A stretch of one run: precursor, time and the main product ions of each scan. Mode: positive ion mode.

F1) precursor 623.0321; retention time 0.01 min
S over 20%: 623.0319,540.0033,477.9842,558.0143,393.9607,455.9820,475.9883. M 5 to 20%: 413.9675,415.9636,541.0056,331.9406,351.9471,457.9768. W up to 5%: 289.9257.

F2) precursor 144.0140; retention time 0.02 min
S over 20%: 112.9901,144.0137,111.9831. M 5 to 20%: 126.0001. W up to 5%: 113.9930.

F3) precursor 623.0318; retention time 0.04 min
S over 20%: 623.0313,540.0027,477.9843,558.0137. M 5 to 20%: 475.9887,455.9807,393.9606,413.9672,415.9638,541.0052,331.9400,351.9486,457.9761,289.9267.

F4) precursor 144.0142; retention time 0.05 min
S over 20%: 112.9899,111.9817,144.0141,126.0000. M 5 to 20%: 113.9941. W up to 5%: 114.9868.

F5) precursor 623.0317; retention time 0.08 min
S over 20%: 623.0318,540.0033,477.9842,558.0150,393.9605. M 5 to 20%: 455.9814,475.9884,413.9682,415.9636,541.0059,331.9412,351.9474,289.9260. W up to 5%: 457.9767.

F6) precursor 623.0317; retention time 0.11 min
S over 20%: 623.0318,540.0029,477.9834,558.0134,475.9872,393.9606. M 5 to 20%: 455.9812,413.9687,415.9640,541.0068,331.9396,351.9487,289.9268,457.9768.

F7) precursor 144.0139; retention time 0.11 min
S over 20%: 112.9903,111.9822,126.0005,144.0127. M 5 to 20%: 113.9951. W up to 5%: 114.9860.

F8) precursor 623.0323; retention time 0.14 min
S over 20%: 623.0321,540.0026,477.9835,558.0150,393.9603. M 5 to 20%: 475.9879,455.9811,413.9681,415.9636,541.0057,331.9399,351.9477,457.9769. W up to 5%: 289.9273.

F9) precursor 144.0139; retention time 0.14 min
S over 20%: 112.9901,126.0004,144.0139,111.9813. M 5 to 20%: 113.9931,114.9859,98.9843. W up to 5%: 84.9658.

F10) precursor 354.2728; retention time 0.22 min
S over 20%: 250.9189,234.9390,194.9223,264.9343,84.9148,214.8938,232.9049. M 5 to 20%: 222.9213,176.9075,268.9329,208.9394,300.9165,212.9348,236.9386.

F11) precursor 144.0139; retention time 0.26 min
S over 20%: 112.9900,144.0141,111.9822,126.0003. M 5 to 20%: 113.9939.

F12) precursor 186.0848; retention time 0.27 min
S over 20%: 186.0852. M 5 to 20%: 82.0197,100.0340. W up to 5%: 83.0045,110.0565,138.0571,94.0217,83.0228,74.8838,137.9641,120.0421,138.9624,91.0095,80.0038.

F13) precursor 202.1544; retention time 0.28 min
S over 20%: 102.0506,202.1549. M 5 to 20%: 76.8808,200.1004,85.0191,84.0356,136.9944,84.9138,81.0247,123.0817,118.9820. W up to 5%: 97.0230,154.0367,126.0017.

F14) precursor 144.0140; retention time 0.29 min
S over 20%: 112.9902,111.9820,144.0140,126.0004. M 5 to 20%: 113.9943.

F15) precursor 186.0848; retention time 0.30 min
S over 20%: 186.0848,82.0196. M 5 to 20%: 83.0042. W up to 5%: 100.0339,110.0574,94.0223,138.0566,83.0237,137.9633,125.9998,74.8846,150.0584,98.9347,84.9141.

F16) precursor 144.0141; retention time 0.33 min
S over 20%: 112.9904,111.9822,144.0139,126.0004. M 5 to 20%: 113.9935. W up to 5%: 114.9863.

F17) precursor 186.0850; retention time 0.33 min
S over 20%: 186.0849,82.0199. M 5 to 20%: 100.0334,83.0043. W up to 5%: 138.0568,110.0572,120.0418,94.0221,116.9495,96.0389,74.8831,80.0035.

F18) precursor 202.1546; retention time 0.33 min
S over 20%: 102.0504,202.1552,200.1014. M 5 to 20%: 85.0204,84.0362,123.0784,114.0529,128.0694,76.8807,134.9608,74.8846,96.0384,154.0364,95.0432.

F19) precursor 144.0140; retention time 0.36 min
S over 20%: 112.9904,111.9823,144.0141,126.0006. M 5 to 20%: 113.9943.

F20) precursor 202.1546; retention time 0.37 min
S over 20%: 102.0503,200.1021,202.1547,84.0366. M 5 to 20%: 85.0200,116.9480,96.0374,81.0244,88.9456,136.9963. W up to 5%: 152.0744,123.0404.

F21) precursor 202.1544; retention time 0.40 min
S over 20%: 102.0498,202.1536. M 5 to 20%: 200.1027,84.0366,85.0192,103.0527,81.0244. W up to 5%: 123.0792.

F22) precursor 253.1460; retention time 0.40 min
S over 20%: 123.0421,122.0335,80.9986,124.0499,253.1472,110.0315. M 5 to 20%: 221.1163,158.1221,204.0868,132.0668,82.0053,176.0515,190.9361,174.9554.

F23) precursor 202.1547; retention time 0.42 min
S over 20%: 102.0496,202.1540,84.0365,200.1026. M 5 to 20%: 96.0378,98.0538,123.0428,123.0791,81.0242,85.0200,122.0332,84.9645,98.9320,108.0417.

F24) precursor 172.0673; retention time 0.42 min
S over 20%: 172.0668. M 5 to 20%: 98.9421,94.0100,68.0002,124.0390,93.0014,90.8594. W up to 5%: 155.0271,79.0086,130.0287,120.9690,98.0578,116.9547,138.9833.

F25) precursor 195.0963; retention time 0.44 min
S over 20%: 122.0595. M 5 to 20%: 138.0325,150.0574,76.9911,111.0150,105.0021,123.0626,150.9350. W up to 5%: 106.0267,134.0624,130.0296.

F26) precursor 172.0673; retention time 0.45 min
S over 20%: 172.0673. M 5 to 20%: 98.9425,124.0387,94.0094,93.0013,90.8595. W up to 5%: 155.0270,68.0003,106.0245,138.9830,104.0081,154.0511,136.0387,146.0282.

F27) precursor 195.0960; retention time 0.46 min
S over 20%: 122.0587,138.0319. M 5 to 20%: 105.0028,111.0143,168.0734,150.9359,91.0100,132.9226,94.0236,107.0112,174.9536,110.0305,117.0321. W up to 5%: 132.0427.

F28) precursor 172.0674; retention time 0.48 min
S over 20%: 172.0672. M 5 to 20%: 93.0022,98.9431,94.0098,124.0381,68.0004. W up to 5%: 90.8599,106.0251,138.9829,86.0134,155.0322,80.0033,154.0549,108.8738.

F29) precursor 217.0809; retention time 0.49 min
S over 20%: 168.0720,198.0852,150.0572,217.0802. M 5 to 20%: 122.0323,140.0717,123.0394,199.0874,142.0860,138.0574,132.9245,96.0392,169.0710,155.0271.

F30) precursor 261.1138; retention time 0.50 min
S over 20%: 261.1121,232.0555. M 5 to 20%: 231.0511,199.0747,114.9816,233.0618,169.0667,245.0669,178.0023,86.0531,216.0328,144.0146,84.0002,215.0290.

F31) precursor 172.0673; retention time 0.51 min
S over 20%: 172.0674,94.0095,93.0009. M 5 to 20%: 98.9425,124.0386. W up to 5%: 86.0171,68.9842,67.9892,138.9821,108.0396,155.0315,67.9980,128.0136,154.0545.

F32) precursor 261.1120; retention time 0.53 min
S over 20%: 261.1118,232.0557,199.0732,147.0466,114.9833,245.0636. M 5 to 20%: 233.0634,231.0444,222.0471,200.0788,191.0317,178.0041,171.0900,138.0193.

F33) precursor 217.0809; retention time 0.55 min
S over 20%: 168.0723,150.0591,217.0812,198.0869. M 5 to 20%: 138.0565,169.0752,140.0739,127.0387,123.0427,190.9351,142.0889,151.9054,96.0388,138.9865.

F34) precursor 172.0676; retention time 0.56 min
S over 20%: 172.0673,94.0097,98.9436,93.0011. M 5 to 20%: 155.0294,90.8604,138.9826,155.8678,120.9706,95.0077,120.9089,131.8895,149.9092. W up to 5%: 128.0190.

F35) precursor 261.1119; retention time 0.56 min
S over 20%: 261.1110,232.0558,199.0727,147.0462. M 5 to 20%: 245.0620,178.0025,114.9825,222.0464,149.0519,191.0240,190.0155,146.0345,98.9406,233.0672.

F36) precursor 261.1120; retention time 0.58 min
S over 20%: 232.0538,261.1122,199.0714,147.0451,233.0618,114.9822. M 5 to 20%: 149.0469,222.0460,191.0227,231.0470,200.0768,173.0504,217.0318,178.0046.

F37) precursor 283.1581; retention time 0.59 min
S over 20%: 186.0847,123.0416. M 5 to 20%: 120.0416,187.0890,281.0914,281.2091,103.0131. W up to 5%: 165.0489,122.0327,133.0501.

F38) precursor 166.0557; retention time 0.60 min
S over 20%: 120.0429,103.0127,91.0111. M 5 to 20%: 95.0061,105.0040,84.9142,121.0275,121.0459,120.9908,76.9926,104.0170,106.0216,80.9978. W up to 5%: 93.0266.

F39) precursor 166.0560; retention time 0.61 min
S over 20%: 120.0428,103.0135. M 5 to 20%: 95.0076,121.0471,105.0029,91.0100,104.0184,84.9137,136.9934,79.0074,120.9920,150.0648,121.0257. W up to 5%: 107.0228.

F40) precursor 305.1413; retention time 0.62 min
S over 20%: 305.1427. M 5 to 20%: 201.0990,144.0143. W up to 5%: 303.1219,174.9404,95.0078,303.1557,109.0236,165.0423,172.9359,156.0663,209.0954,163.0812,129.0661.

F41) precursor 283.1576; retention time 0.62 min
S over 20%: 186.0855,123.0419. M 5 to 20%: 122.0335,124.0432,281.2058,281.0863,120.0416,165.0465,281.1317. W up to 5%: 98.0190,119.0496,133.0656,95.0057,135.0432.

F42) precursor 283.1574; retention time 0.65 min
S over 20%: 123.0418,186.0843,281.0902. M 5 to 20%: 281.2045,122.0337,165.0459,120.0440,141.0197,114.0515,81.0000,82.0064. W up to 5%: 245.1100,82.0195,124.0419.

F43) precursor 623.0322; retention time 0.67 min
S over 20%: 623.0311,540.0035,477.9826,558.0134,475.9878,393.9603. M 5 to 20%: 455.9805,413.9688,541.0060,331.9395,415.9636,351.9472,289.9258. W up to 5%: 457.9767.

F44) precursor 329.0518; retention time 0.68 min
S over 20%: 106.9580,148.0114,115.0253. M 5 to 20%: 116.0306,179.9850,114.9840,150.0276,157.0522,144.0140,101.9991,123.0425,149.0260,207.0393,130.9796.

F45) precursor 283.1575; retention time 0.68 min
S over 20%: 123.0419. M 5 to 20%: 186.0843,122.0337,281.0874,281.2060,165.0467,124.0478,82.0053. W up to 5%: 160.0107,137.0480,263.1166.

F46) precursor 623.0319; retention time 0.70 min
S over 20%: 623.0319,540.0031,477.9832,558.0143,475.9873. M 5 to 20%: 393.9611,455.9813,415.9628,413.9685,541.0058,331.9396,289.9276,351.9472. W up to 5%: 457.9748.

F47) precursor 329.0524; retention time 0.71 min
S over 20%: 106.9579,144.0129. M 5 to 20%: 157.0501,148.0089,98.9417,115.0245,132.9965,179.9865,72.9626,108.9554,101.9966,190.9338,102.0114,130.9801.

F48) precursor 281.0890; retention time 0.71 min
S over 20%: 123.0416. M 5 to 20%: 281.0902,122.0348,124.0454,186.0839,82.0055,165.0476,120.0429,80.9988. W up to 5%: 132.0307.

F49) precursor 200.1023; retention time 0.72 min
S over 20%: 200.1029,96.0385. M 5 to 20%: 176.9505,102.0505,103.0175,192.9585,138.0946,146.9291,170.0732,150.9350,152.0756,98.9331,91.0101,97.0241.

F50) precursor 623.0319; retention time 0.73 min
S over 20%: 623.0322,540.0032,477.9830,558.0137,393.9610. M 5 to 20%: 475.9886,455.9804,413.9690,541.0062,415.9649,331.9396,351.9486,289.9261. W up to 5%: 287.9290.

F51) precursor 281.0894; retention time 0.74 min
S over 20%: 123.0422,281.0885. M 5 to 20%: 120.0429,165.0465,122.0345,124.0458,147.0591,186.0850,137.0612,148.9886,138.0558,245.1084. W up to 5%: 80.9981,145.0661.

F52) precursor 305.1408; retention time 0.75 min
S over 20%: 305.1415. M 5 to 20%: 209.0429,157.0534,102.0126,303.1212,161.0625,245.0669,200.1000,287.1206,84.0005,98.9423,121.0268,245.1074,279.1268.

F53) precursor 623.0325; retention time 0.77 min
S over 20%: 623.0326,540.0026,477.9833,558.0133,475.9880. M 5 to 20%: 393.9610,455.9804,415.9630,413.9689,541.0059,331.9398,351.9484. W up to 5%: 289.9253,290.9102.

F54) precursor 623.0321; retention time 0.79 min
S over 20%: 623.0318,540.0031,477.9837,558.0140,475.9877. M 5 to 20%: 393.9614,455.9793,415.9633,331.9406,413.9677,541.0046,351.9481,289.9274. W up to 5%: 353.9427.

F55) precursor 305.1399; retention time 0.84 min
S over 20%: 305.1405. M 5 to 20%: 131.0499,214.9769,151.0476,303.1241,205.0117,228.0405,143.0468. W up to 5%: 169.0509,174.9780,260.1026,98.9408,109.0341,187.0017.

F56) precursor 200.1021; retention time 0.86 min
S over 20%: 200.1034,96.0376. M 5 to 20%: 174.9556,121.0657,81.0237,99.0392,150.9348,151.0312,123.0353,155.9449,124.0755,152.0672,157.0179,114.0615.

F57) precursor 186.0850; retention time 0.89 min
S over 20%: 186.0851,82.0195. M 5 to 20%: 83.0046. W up to 5%: 94.0231,100.0334,126.0545,138.0568,138.9855,110.0564,109.0266,150.0590,120.9679,81.0240,120.0443.

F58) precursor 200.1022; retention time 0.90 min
S over 20%: 200.1029,96.0380. M 5 to 20%: 97.0196,174.9553,123.0429,154.0351,119.0466,124.0798,118.9043,176.9512,146.9297,194.9612,147.0443,150.9400.

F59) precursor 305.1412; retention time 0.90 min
S over 20%: 305.1402. M 5 to 20%: 303.1272,144.0143,159.0860,161.0667,98.9441,198.0827,157.0498,303.1576,135.0747,188.9825,132.9841,111.0041,245.0455.

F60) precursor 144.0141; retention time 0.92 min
S over 20%: 112.9901,111.9824,144.0138,126.0006. M 5 to 20%: 113.9944. W up to 5%: 114.9867.

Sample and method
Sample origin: Pseudo-nitzschia multistriata
Mass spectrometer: impact HD
Study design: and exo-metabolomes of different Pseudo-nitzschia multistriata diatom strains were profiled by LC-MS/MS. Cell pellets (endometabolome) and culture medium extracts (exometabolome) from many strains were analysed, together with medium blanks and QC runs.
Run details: extract: methanol; C18 solid phase extraction; material: culture supernatant (exometabolome)
Dataset: Pseudo-nitzschia multistriata
